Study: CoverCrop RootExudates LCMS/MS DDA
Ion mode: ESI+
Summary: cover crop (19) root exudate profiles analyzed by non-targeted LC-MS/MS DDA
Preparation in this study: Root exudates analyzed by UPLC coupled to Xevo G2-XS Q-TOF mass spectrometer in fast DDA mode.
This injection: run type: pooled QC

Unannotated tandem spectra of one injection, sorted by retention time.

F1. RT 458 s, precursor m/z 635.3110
113.065 604
195.179 373
291.090 382
366.211 578
391.179 531
447.209 400
490.746 999
575.315 391
593.351 560
598.235 382

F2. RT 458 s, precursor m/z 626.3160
192.089 529
205.104 518
271.124 686
332.062 614
388.190 542
439.211 626
490.230 999
580.415 807
612.360 650
617.348 830

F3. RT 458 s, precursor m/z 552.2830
153.087 337
166.068 204
309.124 249
365.202 204
434.116 233
435.208 237
477.265 204
534.331 295
536.707 299
552.279 999

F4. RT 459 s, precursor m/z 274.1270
102.091 443
141.072 719
145.098 999
161.071 477
169.106 485
189.072 677
205.100 594
216.094 544
217.097 850
217.105 503

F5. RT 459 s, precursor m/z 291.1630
70.043 617
105.070 530
118.062 579
119.093 592
121.100 555
133.103 594
147.118 999
149.061 579
162.129 629
222.129 506

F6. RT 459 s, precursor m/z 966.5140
336.170 17
347.168 17
532.249 14
543.307 13
664.621 17
706.617 13
832.349 16
892.832 17
929.998 13
966.503 999

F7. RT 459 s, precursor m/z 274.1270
141.074 607
147.113 456
161.116 424
168.095 519
204.090 887
205.108 999
217.098 647
218.115 488
231.114 560
232.173 559

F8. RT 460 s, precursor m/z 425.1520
124.131 148
210.086 142
218.164 146
307.156 371
309.138 202
323.151 195
351.129 232
351.143 999
365.163 331
384.229 137

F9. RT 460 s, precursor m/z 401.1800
161.094 530
187.112 294
236.175 298
247.098 250
259.180 254
275.116 250
281.155 223
356.049 215
379.708 219
401.185 999

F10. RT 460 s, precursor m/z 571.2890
112.125 999
123.083 931
125.097 760
188.104 644
312.162 627
321.222 830
398.249 999
443.209 644
497.112 694
554.251 644

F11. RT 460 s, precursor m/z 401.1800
153.056 831
179.114 969
191.115 617
192.100 528
217.092 528
235.094 692
285.180 705
319.188 563
361.193 784
401.183 999

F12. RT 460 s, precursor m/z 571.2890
219.174 678
221.083 963
245.147 999
267.206 618
269.143 690
289.150 690
337.138 809
384.231 702
430.245 809
554.343 618

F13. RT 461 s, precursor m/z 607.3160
218.159 70
233.120 58
323.115 55
370.165 56
391.680 53
430.190 54
436.168 58
492.288 63
579.309 51
607.320 999

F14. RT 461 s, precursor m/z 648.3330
122.100 587
227.157 422
252.187 577
350.757 925
373.204 999
486.772 513
518.296 376
561.705 513
612.344 513
630.258 449

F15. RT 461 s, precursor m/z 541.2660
251.157 634
270.199 483
304.188 999
307.152 526
308.197 548
365.713 720
385.271 698
422.340 483
431.323 720
499.653 838

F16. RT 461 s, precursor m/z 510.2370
109.069 901
114.091 704
281.139 915
329.228 901
337.212 999
372.752 633
465.270 718
474.288 647
475.239 971
493.298 746

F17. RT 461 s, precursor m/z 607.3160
212.128 640
229.056 973
384.261 640
421.182 999
452.200 717
521.384 730
533.370 730
566.262 666
586.024 755
590.805 679

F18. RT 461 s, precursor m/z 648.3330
336.190 683
348.160 465
381.245 801
387.159 801
463.438 554
558.501 999
602.220 564
619.333 811
626.867 583
630.317 554

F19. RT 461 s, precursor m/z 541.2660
100.052 158
204.106 179
239.128 160
249.055 108
257.126 120
355.094 179
411.234 134
427.244 158
483.248 176
541.273 999

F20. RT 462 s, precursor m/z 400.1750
152.081 361
258.157 549
282.133 403
283.118 515
284.130 755
322.874 618
328.142 601
329.159 999
357.216 395
359.241 489

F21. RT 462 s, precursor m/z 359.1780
111.006 56
111.013 51
129.019 999
130.024 78
139.002 121
157.014 41
173.066 36
185.082 146
261.155 57
318.130 37

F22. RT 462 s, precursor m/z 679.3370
239.158 328
271.122 493
294.837 392
430.784 493
489.776 400
533.074 357
541.210 414
549.327 364
590.364 335
606.308 999

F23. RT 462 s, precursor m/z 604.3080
133.084 706
201.174 273
252.125 353
306.224 260
321.115 273
371.708 266
464.256 413
506.929 999
538.908 320
595.326 497

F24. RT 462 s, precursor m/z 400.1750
106.034 150
180.042 168
284.113 355
328.141 208
343.131 223
343.198 161
344.144 999
360.676 168
368.158 172
382.253 267

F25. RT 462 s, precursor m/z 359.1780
111.007 261
129.017 999
129.024 469
139.003 428
157.013 109
157.022 57
183.064 81
185.082 158
207.094 62
319.188 111

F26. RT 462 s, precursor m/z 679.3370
375.248 999
414.770 432
421.011 404
504.250 527
511.811 625
552.288 500
564.206 461
576.813 701
625.358 413
650.339 413

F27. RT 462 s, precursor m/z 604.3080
89.062 536
120.085 509
173.091 546
195.093 472
262.128 389
419.653 472
479.129 490
535.280 426
559.275 509
596.803 999

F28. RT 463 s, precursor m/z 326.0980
105.033 650
105.040 228
171.117 111
173.052 536
173.062 233
215.108 140
253.053 999
281.051 182
296.113 132
313.075 294

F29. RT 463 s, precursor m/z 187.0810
91.055 999
115.056 492
117.069 250
128.062 442
129.067 205
129.076 240
130.077 173
131.089 245
154.078 462
157.071 288

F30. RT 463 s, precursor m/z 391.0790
109.108 65
144.099 61
209.055 120
237.056 72
239.075 103
243.037 70
253.054 999
254.060 254
303.235 68
313.075 924

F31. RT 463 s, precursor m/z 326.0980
105.034 503
173.054 555
215.107 53
243.100 47
253.055 999
254.058 154
266.102 64
281.054 73
296.115 103
313.077 220

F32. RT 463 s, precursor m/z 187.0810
91.054 999
115.056 375
117.069 418
117.076 333
128.063 648
129.069 629
141.069 622
143.087 310
145.100 338
154.084 318

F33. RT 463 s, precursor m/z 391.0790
137.104 128
167.128 123
217.104 124
245.047 163
251.046 130
253.047 392
253.059 999
254.055 119
255.064 149
313.075 699

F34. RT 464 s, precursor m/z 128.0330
77.043 37
78.046 91
102.047 999
102.073 16
103.049 29
126.050 114

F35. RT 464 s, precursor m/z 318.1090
105.035 999
154.081 124
171.118 234
179.058 147
197.099 262
215.113 140
237.077 356
253.056 207
269.099 178
298.094 130

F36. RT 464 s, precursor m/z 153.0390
91.059 50
126.041 57
127.055 844
128.059 160
128.070 133
150.045 124
151.053 999
151.065 221

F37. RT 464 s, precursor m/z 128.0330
76.030 29
76.035 91
77.042 74
78.046 204
102.046 999
102.053 546
103.052 96
126.046 134
126.055 85

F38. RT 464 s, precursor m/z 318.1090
105.033 999
143.087 119
144.085 115
157.068 138
171.123 294
203.106 147
239.086 151
267.076 115
269.101 180
297.094 211

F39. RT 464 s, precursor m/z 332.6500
95.087 426
98.103 370
105.031 740
105.038 999
173.057 953
175.115 509
179.082 379
187.115 407
276.162 527
291.033 416

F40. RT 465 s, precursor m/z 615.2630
137.066 578
191.152 427
355.170 335
395.268 377
452.217 999
459.293 435
524.298 594
587.296 520
597.263 503
606.305 335

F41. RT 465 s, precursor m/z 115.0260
62.014 186
74.013 100
75.010 323
89.038 999
90.049 150
91.018 155

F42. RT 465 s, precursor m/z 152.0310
69.993 688
69.998 278
98.962 224
101.041 131
115.968 164
124.966 999
126.037 147
126.045 505
127.062 153
150.045 360

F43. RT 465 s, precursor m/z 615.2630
135.085 643
283.167 999
323.139 630
336.143 616
350.108 767
403.105 630
491.774 739
525.185 972
582.826 616
587.285 835

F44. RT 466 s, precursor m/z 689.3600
329.205 402
361.210 999
461.099 411
544.599 480
567.550 480
576.332 568
607.795 353
650.400 411
661.367 480
672.379 460

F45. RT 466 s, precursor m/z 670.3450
144.114 599
160.064 586
259.134 599
401.238 653
531.377 999
554.769 746
589.959 799
619.571 599
621.813 586
666.571 892

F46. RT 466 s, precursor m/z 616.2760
368.196 485
378.122 304
380.251 463
403.099 999
403.115 609
535.075 410
570.345 304
585.323 379
607.373 485
616.280 833

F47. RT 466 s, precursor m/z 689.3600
133.092 53
221.126 32
313.147 30
534.803 33
538.327 27
597.315 40
652.350 30
671.230 32
672.452 30
689.368 999

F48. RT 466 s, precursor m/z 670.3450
251.085 407
340.676 493
426.192 579
427.303 999
441.146 456
489.141 543
569.320 654
577.325 493
629.357 777
662.263 456

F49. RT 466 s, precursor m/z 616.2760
143.116 479
277.119 441
307.178 363
358.229 603
403.096 999
403.117 408
421.140 510
432.711 696
594.883 356
600.313 464

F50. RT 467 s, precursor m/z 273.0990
81.075 550
105.070 392
107.086 656
123.086 401
159.116 392
162.142 999
171.121 353
185.135 323
199.118 392
231.135 323

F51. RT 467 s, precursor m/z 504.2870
332.307 69
363.133 999
364.125 62
364.150 152
381.147 62
448.258 270
449.268 142
461.348 64
465.166 63
504.292 93

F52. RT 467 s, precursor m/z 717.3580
135.086 45
311.151 49
387.171 49
449.266 52
461.220 46
479.227 42
535.254 47
647.344 41
687.405 45
717.361 999

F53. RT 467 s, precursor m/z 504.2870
123.084 79
204.082 65
255.175 75
294.675 84
363.130 999
364.136 201
365.145 121
381.138 160
448.264 130
504.280 186

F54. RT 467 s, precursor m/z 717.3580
89.070 105
311.219 67
387.160 87
421.115 119
471.149 72
578.290 72
600.358 86
627.317 93
643.286 74
717.360 999

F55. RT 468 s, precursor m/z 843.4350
205.132 20
271.109 21
347.097 32
635.310 28
656.359 34
718.842 25
753.270 26
787.469 21
827.460 49
843.434 999

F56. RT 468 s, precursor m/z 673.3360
274.116 85
387.154 92
403.129 106
540.330 307
551.180 106
584.330 89
615.829 111
633.357 117
664.447 272
673.331 999

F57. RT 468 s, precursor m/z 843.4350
276.149 22
535.296 34
591.803 32
603.985 48
621.345 40
671.184 22
715.834 25
785.457 29
827.464 48
843.434 999

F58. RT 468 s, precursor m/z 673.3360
101.059 49
295.130 43
401.172 57
402.184 65
406.815 40
516.794 82
527.157 43
623.855 55
632.247 40
673.345 999

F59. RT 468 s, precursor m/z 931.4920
415.091 17
567.255 19
589.339 17
589.952 18
635.280 22
636.726 22
659.292 25
660.289 18
922.255 18
931.488 999

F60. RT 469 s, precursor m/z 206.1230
77.037 238
77.044 138
84.965 229
91.053 144
93.058 138
94.066 999
94.071 347
149.022 171
149.032 153
157.107 208

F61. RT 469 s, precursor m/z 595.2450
128.069 517
170.122 590
207.076 999
251.129 627
281.144 681
340.682 445
353.231 554
359.160 536
433.734 472
549.272 417

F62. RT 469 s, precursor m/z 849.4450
135.080 11
293.133 11
643.207 11
696.336 11
706.341 11
796.701 40
805.374 11
831.487 22
832.521 14
849.444 999

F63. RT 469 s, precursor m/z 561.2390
135.083 613
231.150 536
319.160 430
329.136 468
348.212 400
353.221 543
375.677 611
415.152 498
418.173 415
561.233 999

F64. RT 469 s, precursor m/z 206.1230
83.060 58
94.067 999
121.039 71
129.070 54
148.092 90
149.020 148
157.092 62
157.102 114
191.089 66
192.093 107

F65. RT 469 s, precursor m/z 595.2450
165.024 340
206.140 385
265.111 385
327.071 405
387.230 294
389.194 379
412.221 307
413.120 999
554.312 346
577.364 327

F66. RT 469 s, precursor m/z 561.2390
151.116 428
249.155 300
340.136 542
356.234 421
423.752 999
448.173 357
501.234 414
516.302 293
539.861 314
561.239 806

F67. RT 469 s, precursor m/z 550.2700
267.121 377
351.759 592
365.685 664
384.269 436
468.201 365
468.229 598
491.280 347
506.261 353
533.263 365
550.266 999

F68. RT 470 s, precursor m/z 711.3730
99.052 29
207.073 32
305.044 26
359.167 27
563.327 35
607.309 32
657.413 43
693.429 30
695.377 61
711.379 999

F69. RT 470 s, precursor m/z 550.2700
111.043 515
123.085 534
135.115 629
321.142 553
357.179 724
381.206 582
468.220 999
507.701 667
522.770 524
525.477 657

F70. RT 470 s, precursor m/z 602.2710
91.053 333
207.064 327
330.133 357
414.135 339
513.784 442
561.249 999
561.270 454
561.296 372
561.337 388
588.842 472

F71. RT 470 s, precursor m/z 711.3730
227.097 29
550.321 30
550.920 25
575.317 23
599.372 25
666.856 43
687.893 29
694.348 45
695.395 70
711.379 999

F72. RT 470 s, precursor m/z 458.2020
201.066 249
289.116 999
289.125 379
290.118 206
330.189 184
354.225 166
399.206 191
415.193 217
417.193 242
417.227 264

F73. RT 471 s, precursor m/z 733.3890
207.104 43
208.184 40
384.292 65
384.759 33
420.195 35
506.028 48
608.744 33
686.298 34
707.405 35
733.394 999

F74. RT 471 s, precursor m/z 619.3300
282.180 464
322.164 434
343.102 424
363.173 545
492.595 494
529.287 908
538.150 807
563.473 999
576.311 575
579.335 434

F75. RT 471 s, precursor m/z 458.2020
209.090 242
224.840 172
289.113 999
289.126 363
317.087 195
377.166 207
380.167 238
383.169 265
413.280 320
414.275 191

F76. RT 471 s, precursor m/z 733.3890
295.136 43
383.392 43
584.947 70
597.230 54
598.308 45
693.043 42
704.409 109
715.499 56
716.401 48
733.394 999

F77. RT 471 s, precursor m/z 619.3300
246.159 71
359.182 82
403.219 77
407.207 76
459.210 69
486.900 91
507.272 73
601.283 73
602.314 89
619.331 999

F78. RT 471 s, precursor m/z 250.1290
119.088 153
135.114 129
159.126 143
163.064 114
208.112 702
220.113 127
221.121 999
222.121 118
234.125 189
235.136 516

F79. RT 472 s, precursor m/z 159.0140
77.039 999
77.046 237
91.056 129
103.052 577
103.059 462
105.030 139
105.036 603
129.071 312
130.079 266
131.043 143

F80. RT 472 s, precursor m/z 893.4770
134.097 17
153.097 24
234.223 27
718.858 39
811.627 20
827.162 17
830.419 23
858.442 19
875.518 19
893.473 999

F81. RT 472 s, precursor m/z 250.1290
97.074 140
121.102 119
149.043 99
158.119 119
208.110 87
221.123 999
234.129 188
235.129 186
235.140 159
236.154 90

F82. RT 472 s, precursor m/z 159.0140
77.039 825
91.055 121
103.054 999
105.030 226
105.036 441
119.086 119
129.067 231
131.057 98
132.101 131
144.101 154

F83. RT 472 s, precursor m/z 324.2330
81.078 345
93.074 425
159.038 460
179.075 632
223.095 586
225.144 483
237.110 999
244.075 874
244.195 414
317.209 402

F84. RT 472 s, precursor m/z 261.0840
105.035 783
129.069 257
131.051 363
155.082 556
155.091 613
156.096 209
157.102 218
159.043 999
159.051 643
247.136 132

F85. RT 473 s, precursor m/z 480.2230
189.131 757
220.101 832
238.123 848
239.116 999
252.156 802
265.098 878
325.112 893
361.212 767
398.220 757
422.777 968

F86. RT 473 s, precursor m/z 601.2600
89.050 408
295.126 762
295.139 409
295.150 393
322.864 605
329.125 865
329.142 838
524.668 999
560.351 445
601.264 731

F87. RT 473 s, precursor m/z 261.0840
77.037 155
105.030 380
105.037 221
129.071 503
131.049 427
153.072 349
155.086 999
159.043 865
159.051 408
247.137 235

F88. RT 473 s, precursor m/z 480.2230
109.104 627
226.125 701
235.100 500
248.181 659
325.102 850
325.117 660
367.146 489
399.139 999
421.296 679
463.206 638

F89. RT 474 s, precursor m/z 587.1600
99.053 184
127.077 197
157.052 184
207.061 671
207.072 999
215.092 184
355.084 194
413.126 696
429.657 291
558.283 244

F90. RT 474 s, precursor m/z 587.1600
149.025 339
207.060 824
207.071 999
333.258 194
339.094 233
347.167 200
355.078 305
413.126 733
453.173 203
558.298 317

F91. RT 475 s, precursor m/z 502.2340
116.076 699
165.134 600
266.121 771
273.144 600
279.118 600
292.139 614
307.164 857
409.743 771
462.231 999
462.266 751

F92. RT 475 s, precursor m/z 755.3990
144.079 38
207.081 71
227.097 39
315.207 39
350.213 53
505.342 40
588.774 69
697.412 71
738.398 44
755.395 999

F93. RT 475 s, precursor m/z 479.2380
132.076 339
147.125 339
215.128 544
240.114 570
321.190 557
329.222 493
432.245 485
461.257 327
461.290 999
479.242 670

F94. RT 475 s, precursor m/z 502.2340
125.060 739
220.139 794
230.103 638
275.152 630
318.663 903
343.207 739
380.128 999
440.338 753
460.337 937
485.226 643

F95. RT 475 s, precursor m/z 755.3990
130.976 20
177.112 33
391.231 45
578.189 19
618.620 42
638.726 26
717.791 26
739.405 20
746.936 27
755.407 999

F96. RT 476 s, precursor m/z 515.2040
107.059 594
188.111 767
276.144 637
309.183 666
342.148 999
375.168 710
394.196 608
425.320 623
437.242 623
498.309 680

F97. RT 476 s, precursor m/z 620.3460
147.129 456
227.132 999
228.122 327
382.219 310
397.210 584
398.224 350
415.238 871
549.311 774
568.331 427
620.349 681

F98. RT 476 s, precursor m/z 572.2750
89.068 288
213.085 239
320.155 244
375.234 234
411.195 364
441.194 244
525.822 478
529.205 239
531.298 244
557.843 999

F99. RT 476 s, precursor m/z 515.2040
123.080 984
125.100 593
177.136 828
211.058 687
217.048 781
223.142 828
307.080 687
384.192 656
436.349 999
474.263 577

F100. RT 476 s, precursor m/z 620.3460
227.130 999
269.106 270
397.214 237
397.227 978
415.224 779
415.244 571
444.705 203
567.325 296
568.323 200
585.327 558

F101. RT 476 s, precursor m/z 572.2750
215.089 530
366.196 804
399.711 557
483.194 654
493.346 698
527.149 999
532.293 433
537.250 539
543.277 513
543.754 424

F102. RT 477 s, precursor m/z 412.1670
189.053 134
199.036 146
217.128 183
289.116 999
290.155 141
297.037 251
297.050 249
308.211 114
349.135 102
355.081 299

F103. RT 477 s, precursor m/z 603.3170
135.082 280
171.103 284
227.125 501
227.138 276
397.224 999
413.126 438
415.230 547
549.309 182
567.322 181
603.316 649

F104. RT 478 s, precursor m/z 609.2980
159.090 229
179.151 288
324.288 144
327.172 310
332.158 263
337.198 182
545.409 175
580.286 266
601.813 279
609.290 999

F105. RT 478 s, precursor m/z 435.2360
105.069 462
121.031 451
219.112 645
237.098 677
253.190 472
291.205 516
344.267 612
373.178 999
375.186 462
400.197 472

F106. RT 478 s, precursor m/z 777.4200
111.086 42
149.025 57
207.061 40
296.116 63
462.228 64
537.302 74
578.280 53
720.359 55
748.913 158
777.423 999

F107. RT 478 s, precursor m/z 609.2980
135.117 85
135.126 102
353.210 126
437.279 66
508.942 66
563.295 89
569.188 92
587.300 66
592.324 125
609.303 999

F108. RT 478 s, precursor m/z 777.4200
208.132 29
291.162 40
338.158 27
375.225 32
399.164 32
494.338 37
635.320 34
744.821 28
769.371 38
777.421 999

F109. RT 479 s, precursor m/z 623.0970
149.020 238
162.110 151
171.002 195
189.065 325
207.070 999
229.051 375
409.156 163
565.259 163
582.240 151
606.300 145

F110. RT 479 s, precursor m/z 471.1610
123.082 88
237.112 92
307.152 133
345.169 73
351.142 999
352.138 80
352.165 75
389.163 67
397.196 112
454.235 77

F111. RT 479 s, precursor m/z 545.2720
107.091 939
111.013 999
112.113 759
155.068 699
177.130 759
222.119 919
223.148 779
360.212 799
485.237 839
488.241 959

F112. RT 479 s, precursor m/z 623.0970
149.026 999
185.073 294
185.089 256
187.115 256
207.063 960
207.074 429
229.048 533
229.058 477
368.810 518
564.328 278

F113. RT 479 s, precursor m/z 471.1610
209.119 148
241.146 94
260.162 109
275.173 87
307.153 336
323.147 103
339.144 114
351.144 999
352.154 106
411.206 122

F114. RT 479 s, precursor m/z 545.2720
226.171 125
248.110 160
266.108 123
285.193 182
429.932 125
461.347 120
487.232 224
526.821 120
528.238 131
545.278 999

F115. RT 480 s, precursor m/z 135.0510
77.038 468
77.043 214
79.057 318
91.055 807
105.068 171
105.075 143
107.047 875
107.055 999
115.063 159
120.054 151

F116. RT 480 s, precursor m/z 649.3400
131.047 399
149.030 165
185.123 169
216.139 214
244.129 263
244.149 250
321.151 165
406.239 300
627.817 244
649.344 999

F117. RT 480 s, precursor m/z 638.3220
155.045 134
177.096 152
207.066 999
223.092 119
241.172 173
403.828 122
472.229 149
512.770 468
528.320 158
575.375 179

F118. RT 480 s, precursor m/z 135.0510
77.038 673
89.939 79
91.057 203
91.064 216
95.056 75
107.052 999
108.051 94
115.051 84
115.059 121
121.103 143
